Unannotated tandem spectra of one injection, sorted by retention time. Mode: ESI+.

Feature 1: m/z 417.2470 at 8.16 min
(313.202 0.032) | (371.241 0.260) | (372.250 0.035) | (387.212 0.018) | (415.242 0.068) | (417.246 1.000)

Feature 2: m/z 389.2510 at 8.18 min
(287.290 0.165) | (317.317 0.126) | (331.366 0.224) | (345.378 0.102) | (387.420 1.000)

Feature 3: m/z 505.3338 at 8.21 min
(331.372 0.141) | (403.428 0.201) | (404.420 0.053) | (413.449 0.096) | (430.494 0.067) | (431.461 0.067) | (433.507 0.062) | (438.509 0.069) | (457.492 0.165) | (458.501 0.049) | (502.560 0.083) | (503.546 1.000)

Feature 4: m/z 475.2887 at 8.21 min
(170.177 0.129) | (269.275 0.060) | (307.255 0.078) | (313.359 0.057) | (355.390 0.094) | (371.424 0.347) | (373.349 0.103) | (375.359 0.094) | (387.417 0.149) | (403.428 0.057) | (429.489 1.000) | (430.496 0.154) | (431.501 0.094) | (473.487 0.234)

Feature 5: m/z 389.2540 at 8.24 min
(149.100 0.156) | (287.285 0.204) | (317.347 0.090) | (319.341 0.099) | (331.355 0.114) | (387.416 1.000)

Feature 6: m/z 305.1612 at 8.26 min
(212.350 0.239) | (303.316 1.000)

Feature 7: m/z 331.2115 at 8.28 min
(91.099 1.000) | (240.246 0.128) | (259.285 0.108) | (275.279 0.116) | (329.347 0.717)

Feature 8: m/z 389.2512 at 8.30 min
(255.277 0.240) | (287.293 0.157) | (289.269 0.201) | (317.373 0.196) | (319.315 0.167) | (341.363 0.255) | (387.418 1.000) | (389.254 0.132)

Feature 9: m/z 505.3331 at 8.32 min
(155.142 0.105) | (403.426 0.259) | (404.439 0.076) | (447.446 0.076) | (457.497 0.179) | (459.535 0.074) | (502.574 0.116) | (503.544 1.000)

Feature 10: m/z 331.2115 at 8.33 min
(91.098 0.711) | (329.352 1.000)

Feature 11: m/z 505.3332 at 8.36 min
(331.367 0.070) | (399.416 0.048) | (403.420 0.110) | (411.460 0.069) | (417.455 0.041) | (457.498 0.177) | (458.526 0.060) | (459.522 0.070) | (502.812 0.049) | (503.537 1.000)

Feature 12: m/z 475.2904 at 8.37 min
(139.142 0.059) | (170.172 0.130) | (251.181 0.101) | (303.298 0.057) | (313.347 0.117) | (329.354 0.156) | (371.417 0.176) | (372.435 0.095) | (373.363 0.066) | (375.373 0.137) | (387.419 0.062) | (403.417 0.104) | (429.488 1.000) | (430.489 0.167) | (431.490 0.104) | (473.492 0.216)

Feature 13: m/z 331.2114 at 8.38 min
(91.102 1.000) | (206.233 0.223) | (275.250 0.211) | (329.357 0.807)

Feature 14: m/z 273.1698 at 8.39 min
(271.285 1.000)

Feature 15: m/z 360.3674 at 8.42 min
(91.102 1.000) | (198.215 0.129) | (255.284 0.273) | (268.227 0.201) | (313.353 0.695) | (314.353 0.209) | (357.365 0.125)

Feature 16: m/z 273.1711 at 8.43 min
(105.852 0.302) | (217.317 0.194) | (271.419 1.000)

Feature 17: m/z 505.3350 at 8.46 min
(457.723 0.126) | (459.741 0.059) | (502.806 0.063) | (503.790 1.000)

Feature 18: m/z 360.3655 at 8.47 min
(91.148 0.286) | (92.156 0.074) | (210.978 0.091) | (268.569 1.000) | (269.574 0.286) | (275.402 0.096) | (289.449 0.100) | (313.505 0.496) | (314.514 0.086) | (315.491 0.103)

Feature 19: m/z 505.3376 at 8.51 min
(413.667 0.087) | (414.659 0.055) | (415.659 0.043) | (457.736 0.088) | (481.407 0.060) | (502.791 0.048) | (503.791 1.000)

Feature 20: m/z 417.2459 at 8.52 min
(255.415 0.105) | (313.507 0.220) | (315.511 0.077) | (345.524 0.118) | (369.585 0.069) | (371.604 1.000) | (372.608 0.195) | (415.665 0.087)

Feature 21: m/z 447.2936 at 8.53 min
(445.701 1.000)

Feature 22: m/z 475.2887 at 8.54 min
(429.702 1.000) | (430.709 0.308) | (431.706 0.139) | (473.735 0.361)

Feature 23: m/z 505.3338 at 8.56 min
(415.659 0.064) | (457.723 0.171) | (503.792 1.000) | (505.340 0.090)

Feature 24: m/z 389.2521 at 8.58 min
(301.457 0.125) | (317.510 0.183) | (387.611 1.000)

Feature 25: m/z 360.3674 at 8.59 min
(91.147 0.332) | (268.361 0.156) | (268.565 1.000) | (269.571 0.044) | (313.509 0.168) | (314.507 0.060)

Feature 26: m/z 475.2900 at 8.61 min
(251.294 0.093) | (415.682 0.065) | (429.703 1.000) | (430.708 0.269) | (431.699 0.073) | (432.723 0.080) | (473.725 0.237)

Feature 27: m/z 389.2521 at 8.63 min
(288.425 0.097) | (387.611 1.000)

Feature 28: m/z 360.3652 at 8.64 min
(91.147 0.198) | (92.149 0.108) | (255.406 0.111) | (257.380 0.048) | (268.569 1.000) | (269.576 0.185) | (289.452 0.071) | (313.510 0.298) | (314.514 0.071) | (357.531 0.100) | (358.600 0.041)

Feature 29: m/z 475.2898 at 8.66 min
(417.660 0.069) | (429.709 1.000) | (430.703 0.150) | (431.706 0.090) | (473.725 0.180)

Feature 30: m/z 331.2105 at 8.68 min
(91.144 0.320) | (240.508 1.000) | (241.511 0.097) | (329.518 0.309)

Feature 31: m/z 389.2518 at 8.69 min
(287.435 0.183) | (317.486 0.176) | (331.505 0.219) | (387.612 1.000)

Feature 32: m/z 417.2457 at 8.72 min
(139.209 0.105) | (271.422 0.145) | (283.457 0.073) | (313.515 0.159) | (314.536 0.083) | (315.451 0.132) | (327.509 0.172) | (329.513 0.091) | (345.526 0.218) | (371.607 1.000) | (372.610 0.301) | (415.637 0.320)

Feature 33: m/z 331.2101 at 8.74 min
(91.147 0.399) | (92.142 0.121) | (229.323 0.068) | (240.509 1.000) | (241.511 0.201) | (248.483 0.082) | (259.411 0.103) | (272.432 0.053) | (316.115 0.078) | (329.521 0.289)

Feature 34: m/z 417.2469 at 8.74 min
(313.508 0.446) | (329.524 0.193) | (347.558 0.110) | (359.559 0.089) | (369.592 0.076) | (371.609 1.000) | (372.609 0.361) | (373.584 0.147) | (415.638 0.214)

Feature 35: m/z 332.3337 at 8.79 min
(91.144 0.260) | (92.147 0.093) | (240.507 1.000) | (241.516 0.257) | (329.528 0.115) | (330.518 0.065)

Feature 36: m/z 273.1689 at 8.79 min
(271.423 1.000)

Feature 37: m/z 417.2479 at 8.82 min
(303.362 1.000)

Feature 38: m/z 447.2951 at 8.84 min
(345.536 0.141) | (399.638 0.107) | (445.702 1.000)

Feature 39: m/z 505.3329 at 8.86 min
(457.722 0.172) | (458.721 0.054) | (459.713 0.060) | (502.954 0.057) | (503.167 0.054) | (503.787 1.000)

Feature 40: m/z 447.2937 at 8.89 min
(401.671 0.090) | (445.705 1.000)

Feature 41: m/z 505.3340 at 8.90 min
(447.729 0.080) | (457.723 0.169) | (460.711 0.071) | (493.831 0.056) | (503.309 0.048) | (503.794 1.000)

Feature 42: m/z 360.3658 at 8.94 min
(91.146 0.202) | (255.411 0.084) | (268.569 1.000) | (269.571 0.318) | (270.566 0.056) | (271.411 0.044) | (313.504 0.196) | (314.513 0.108)

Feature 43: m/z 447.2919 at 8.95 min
(273.434 0.096) | (345.529 0.189) | (355.554 0.101) | (399.638 0.143) | (445.703 1.000)

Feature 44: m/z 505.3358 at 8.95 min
(457.722 0.090) | (493.518 0.043) | (502.794 0.055) | (503.786 1.000)

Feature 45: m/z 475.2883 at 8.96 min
(429.704 1.000) | (430.710 0.791) | (473.743 0.351)

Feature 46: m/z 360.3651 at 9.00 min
(91.147 0.356) | (119.208 0.072) | (255.402 0.089) | (268.566 1.000) | (269.570 0.235) | (313.509 0.177) | (357.535 0.047) | (358.546 0.041)

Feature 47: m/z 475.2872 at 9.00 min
(417.660 0.053) | (429.702 1.000) | (430.707 0.224) | (431.698 0.051) | (439.764 0.060) | (472.844 0.080) | (473.730 0.206)

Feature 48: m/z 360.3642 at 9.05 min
(91.146 0.306) | (268.568 1.000) | (269.573 0.148) | (313.510 0.182) | (314.519 0.074)

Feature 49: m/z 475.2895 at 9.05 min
(390.101 0.086) | (427.678 0.072) | (429.704 1.000) | (430.710 0.377) | (447.753 0.060) | (473.735 0.277)

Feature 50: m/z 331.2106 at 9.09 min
(91.147 0.234) | (240.506 1.000) | (241.513 0.137) | (329.516 0.445)

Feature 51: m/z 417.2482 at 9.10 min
(271.418 0.071) | (313.511 0.265) | (314.512 0.071) | (329.523 0.133) | (343.540 0.066) | (347.547 0.112) | (371.608 1.000) | (372.622 0.218) | (373.615 0.081) | (415.638 0.247)

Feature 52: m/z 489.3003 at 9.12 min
(417.653 0.915) | (419.670 0.512) | (429.694 0.695) | (487.773 1.000) | (489.305 0.341)

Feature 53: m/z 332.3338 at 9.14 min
(91.145 0.276) | (92.147 0.053) | (240.509 1.000) | (241.513 0.327) | (329.522 0.064) | (330.515 0.078)

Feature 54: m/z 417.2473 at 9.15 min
(243.367 0.077) | (245.386 0.140) | (255.406 0.099) | (271.422 0.072) | (273.428 0.097) | (287.428 0.101) | (313.509 0.338) | (315.453 0.060) | (329.533 0.089) | (346.541 0.072) | (357.549 0.068) | (371.607 1.000) | (372.609 0.208) | (414.708 0.082) | (415.655 0.123)

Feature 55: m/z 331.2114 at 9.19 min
(91.145 0.351) | (240.506 1.000) | (241.512 0.130) | (259.411 0.045) | (329.515 0.279)

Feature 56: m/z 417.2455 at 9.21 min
(155.226 0.085) | (313.508 0.400) | (314.512 0.063) | (317.479 0.171) | (329.511 0.126) | (331.448 0.063) | (357.590 0.123) | (371.608 1.000) | (372.615 0.259) | (415.641 0.259)

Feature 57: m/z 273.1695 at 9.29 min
(271.423 1.000)

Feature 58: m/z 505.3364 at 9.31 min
(433.716 0.052) | (443.698 0.055) | (457.725 0.172) | (461.721 0.053) | (503.795 1.000) | (505.331 0.067)

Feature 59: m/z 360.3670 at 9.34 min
(91.146 0.475) | (92.147 0.074) | (255.409 0.047) | (268.570 1.000) | (269.566 0.189) | (313.510 0.241) | (314.534 0.040) | (357.548 0.041)

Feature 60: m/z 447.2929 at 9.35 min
(401.656 0.076) | (445.704 1.000)

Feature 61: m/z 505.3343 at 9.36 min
(109.126 0.054) | (443.708 0.047) | (447.725 0.089) | (457.734 0.148) | (458.730 0.060) | (503.794 1.000)

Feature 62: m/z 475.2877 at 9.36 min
(429.706 1.000) | (430.714 0.195) | (431.715 0.102) | (432.689 0.088) | (473.737 0.257)

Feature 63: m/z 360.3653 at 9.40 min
(91.146 0.340) | (255.412 0.045) | (268.567 1.000) | (269.573 0.119) | (313.501 0.221)

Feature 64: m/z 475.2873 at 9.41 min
(429.709 1.000) | (430.708 0.256) | (431.697 0.090) | (473.729 0.440)

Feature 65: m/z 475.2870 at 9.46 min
(427.690 0.087) | (429.703 1.000) | (430.700 0.330) | (431.715 0.096) | (473.729 0.291)

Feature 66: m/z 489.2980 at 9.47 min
(419.659 0.274) | (429.697 0.333) | (445.707 0.451) | (485.884 0.422) | (487.768 1.000)

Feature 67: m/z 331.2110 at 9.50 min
(91.146 0.493) | (240.506 1.000) | (241.511 0.198) | (259.408 0.065) | (273.437 0.117) | (329.516 0.398)

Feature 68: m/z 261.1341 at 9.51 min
(203.326 0.500) | (259.411 1.000)

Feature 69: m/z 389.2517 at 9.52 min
(387.613 1.000)

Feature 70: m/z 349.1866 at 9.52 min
(254.491 0.070) | (346.654 0.044) | (347.543 1.000)

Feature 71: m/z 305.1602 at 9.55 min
(212.342 0.654) | (303.329 1.000)

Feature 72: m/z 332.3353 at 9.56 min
(91.101 1.000) | (271.291 0.092) | (330.363 0.131)

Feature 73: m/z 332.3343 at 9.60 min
(91.057 0.279) | (240.272 0.771) | (241.278 0.113) | (330.201 0.044) | (332.335 1.000)

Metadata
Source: Mus musculus
Acquired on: micrOTOF-Q II
Preparation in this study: Heart tissue extracted into aqueous and organic phases; analysed by LC-MS on a micrOTOF-Q II.
Run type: standard
Strain: C3H/HeJ
Dataset: Determinants of Chagas disease progression
Repository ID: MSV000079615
